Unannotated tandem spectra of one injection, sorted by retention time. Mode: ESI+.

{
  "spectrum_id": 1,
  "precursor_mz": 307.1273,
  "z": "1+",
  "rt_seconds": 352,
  "peaks": [
  {"mz": 107.0674, "ab": 0.029},
  {"mz": 133.1019, "ab": 0.028},
  {"mz": 155.0422, "ab": 0.025},
  {"mz": 159.0393, "ab": 0.621},
  {"mz": 307.1277, "ab": 1.000}
]
}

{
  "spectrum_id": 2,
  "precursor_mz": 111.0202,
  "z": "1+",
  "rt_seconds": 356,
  "peaks": [
  {"mz": 56.9651, "ab": 0.034},
  {"mz": 77.9990, "ab": 0.038},
  {"mz": 87.0041, "ab": 1.000},
  {"mz": 88.0043, "ab": 0.597},
  {"mz": 96.0095, "ab": 0.119},
  {"mz": 97.0096, "ab": 0.346}
]
}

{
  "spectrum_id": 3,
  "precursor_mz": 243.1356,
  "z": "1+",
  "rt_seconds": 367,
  "peaks": [
  {"mz": 238.0787, "ab": 0.063},
  {"mz": 243.1367, "ab": 1.000}
]
}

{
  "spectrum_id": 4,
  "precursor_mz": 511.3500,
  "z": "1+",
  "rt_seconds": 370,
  "peaks": [
  {"mz": 108.0810, "ab": 0.035},
  {"mz": 150.0917, "ab": 0.032},
  {"mz": 168.1020, "ab": 0.680},
  {"mz": 180.1022, "ab": 0.045},
  {"mz": 219.1748, "ab": 1.000},
  {"mz": 219.1959, "ab": 0.033},
  {"mz": 220.1782, "ab": 0.092},
  {"mz": 275.1739, "ab": 0.033},
  {"mz": 293.1855, "ab": 0.460}
]
}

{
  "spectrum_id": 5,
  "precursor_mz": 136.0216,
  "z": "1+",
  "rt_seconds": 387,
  "peaks": [
  {"mz": 76.8984, "ab": 0.021},
  {"mz": 76.9968, "ab": 0.020},
  {"mz": 79.0545, "ab": 0.040},
  {"mz": 81.0703, "ab": 0.030},
  {"mz": 91.0543, "ab": 0.045},
  {"mz": 93.0702, "ab": 0.037},
  {"mz": 107.0860, "ab": 0.057},
  {"mz": 109.0769, "ab": 0.022},
  {"mz": 128.9912, "ab": 0.023},
  {"mz": 136.0217, "ab": 1.000}
]
}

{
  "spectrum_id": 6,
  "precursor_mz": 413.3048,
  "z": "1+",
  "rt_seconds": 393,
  "peaks": [
  {"mz": 69.0706, "ab": 0.567},
  {"mz": 81.0703, "ab": 0.707},
  {"mz": 93.0702, "ab": 0.298},
  {"mz": 95.0859, "ab": 0.696},
  {"mz": 97.1016, "ab": 0.615},
  {"mz": 107.0858, "ab": 0.622},
  {"mz": 109.1017, "ab": 0.601},
  {"mz": 159.1178, "ab": 0.349},
  {"mz": 201.1288, "ab": 0.282},
  {"mz": 395.2938, "ab": 1.000}
]
}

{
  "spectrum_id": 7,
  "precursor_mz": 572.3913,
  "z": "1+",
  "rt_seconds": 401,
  "peaks": [
  {"mz": 89.0599, "ab": 0.129},
  {"mz": 129.0095, "ab": 0.058},
  {"mz": 140.0684, "ab": 1.000},
  {"mz": 227.2010, "ab": 0.897},
  {"mz": 228.2043, "ab": 0.950}
]
}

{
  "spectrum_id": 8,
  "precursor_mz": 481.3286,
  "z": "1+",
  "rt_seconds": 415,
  "peaks": [
  {"mz": 64.9780, "ab": 0.053},
  {"mz": 71.9414, "ab": 0.042},
  {"mz": 138.0127, "ab": 0.043},
  {"mz": 195.1885, "ab": 0.041},
  {"mz": 331.9258, "ab": 0.051},
  {"mz": 345.2382, "ab": 0.075},
  {"mz": 441.3347, "ab": 0.437},
  {"mz": 481.3245, "ab": 1.000}
]
}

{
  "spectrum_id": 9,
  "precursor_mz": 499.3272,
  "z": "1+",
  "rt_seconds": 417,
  "peaks": [
  {"mz": 74.9484, "ab": 0.731},
  {"mz": 91.0544, "ab": 0.891},
  {"mz": 120.9224, "ab": 0.736},
  {"mz": 184.1810, "ab": 0.976},
  {"mz": 190.8347, "ab": 1.000},
  {"mz": 194.1281, "ab": 0.871},
  {"mz": 233.2608, "ab": 0.773},
  {"mz": 288.7568, "ab": 0.847},
  {"mz": 345.7125, "ab": 0.871}
]
}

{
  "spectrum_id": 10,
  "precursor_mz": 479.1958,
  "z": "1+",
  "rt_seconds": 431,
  "peaks": [
  {"mz": 343.2223, "ab": 0.753},
  {"mz": 344.2263, "ab": 0.064},
  {"mz": 437.3028, "ab": 1.000},
  {"mz": 438.3063, "ab": 0.524}
]
}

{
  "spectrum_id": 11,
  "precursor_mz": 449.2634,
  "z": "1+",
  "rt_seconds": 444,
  "peaks": [
  {"mz": 53.9933, "ab": 0.024},
  {"mz": 111.9891, "ab": 0.033},
  {"mz": 299.1960, "ab": 0.273},
  {"mz": 449.2642, "ab": 1.000}
]
}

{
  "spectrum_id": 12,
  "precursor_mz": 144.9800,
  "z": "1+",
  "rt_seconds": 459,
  "peaks": [
  {"mz": 62.9295, "ab": 0.180},
  {"mz": 103.9556, "ab": 0.115},
  {"mz": 121.9662, "ab": 1.000},
  {"mz": 144.9822, "ab": 0.047}
]
}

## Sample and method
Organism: Rattus norvegicus
MS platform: Q Exactive
Preparation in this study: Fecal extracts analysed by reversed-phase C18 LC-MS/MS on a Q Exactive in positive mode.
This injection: treatment: prebiotic diet; setting: normal light-dark cycle; material: feces
Data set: ONR Primary - Rat - fecal
